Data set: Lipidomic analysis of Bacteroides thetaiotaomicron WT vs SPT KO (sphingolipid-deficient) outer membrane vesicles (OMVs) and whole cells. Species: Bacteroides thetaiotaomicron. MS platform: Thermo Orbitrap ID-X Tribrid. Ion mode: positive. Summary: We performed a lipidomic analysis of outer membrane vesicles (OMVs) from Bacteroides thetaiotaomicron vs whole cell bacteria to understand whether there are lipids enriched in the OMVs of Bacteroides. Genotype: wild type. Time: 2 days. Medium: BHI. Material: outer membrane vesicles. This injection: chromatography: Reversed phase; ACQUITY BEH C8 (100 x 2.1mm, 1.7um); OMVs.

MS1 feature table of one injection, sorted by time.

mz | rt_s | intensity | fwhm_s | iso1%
431.244 | 388 | 1.6e5 | 8 | -
615.456 | 389 | 3.6e5 | 3 | 65
577.447 | 389 | 1.8e5 | 8 | 31
456.864 | 389 | 6.5e4 | 53 | -
731.531 | 389 | 1.1e5 | 3 | 50
747.496 | 389 | 8.7e4 | 3 | 37
355.070 | 389 | 5.9e4 | 3 | -
425.410 | 390 | 1.5e5 | 3 | 28
593.443 | 390 | 3.0e5 | 3 | 73
838.498 | 390 | 1.2e5 | 2 | 56
571.429 | 390 | 3.0e5 | 3 | 71
568.470 | 391 | 3.4e5 | 3 | 42
549.918 | 391 | 2.3e5 | 4 | -
468.867 | 392 | 2.0e5 | 64 | -
752.563 | 392 | 1.6e5 | 7 | -
228.933 | 392 | 3.6e5 | 91 | -
377.302 | 392 | 2.4e5 | 4 | -
302.938 | 392 | 1.5e5 | 62 | -
1036.771 | 392 | 8.9e4 | 3 | -
284.937 | 392 | 8.1e4 | 59 | -
496.898 | 392 | 8.1e4 | 5 | -
505.390 | 393 | 3.9e5 | 2 | -
386.864 | 393 | 2.3e5 | 6 | -
338.909 | 393 | 2.1e5 | 13 | -
332.892 | 393 | 2.0e5 | 65 | -
414.895 | 393 | 1.7e5 | 64 | -
905.804 | 393 | 1.7e5 | 3 | -
406.896 | 393 | 1.6e5 | 62 | -
352.925 | 393 | 1.5e5 | 64 | -
440.894 | 393 | 1.3e5 | 3 | -
612.839 | 393 | 1.3e5 | 3 | -
234.950 | 393 | 1.2e5 | 17 | -
608.256 | 393 | 1.1e5 | 3 | -
265.253 | 393 | 1.1e5 | 3 | -
304.285 | 393 | 9.2e4 | 3 | -
707.534 | 393 | 9.1e4 | 3 | -
478.839 | 393 | 8.7e4 | 5 | -
298.894 | 393 | 8.4e4 | 3 | -
316.953 | 393 | 7.0e4 | 4 | -
436.851 | 393 | 6.7e4 | 16 | -
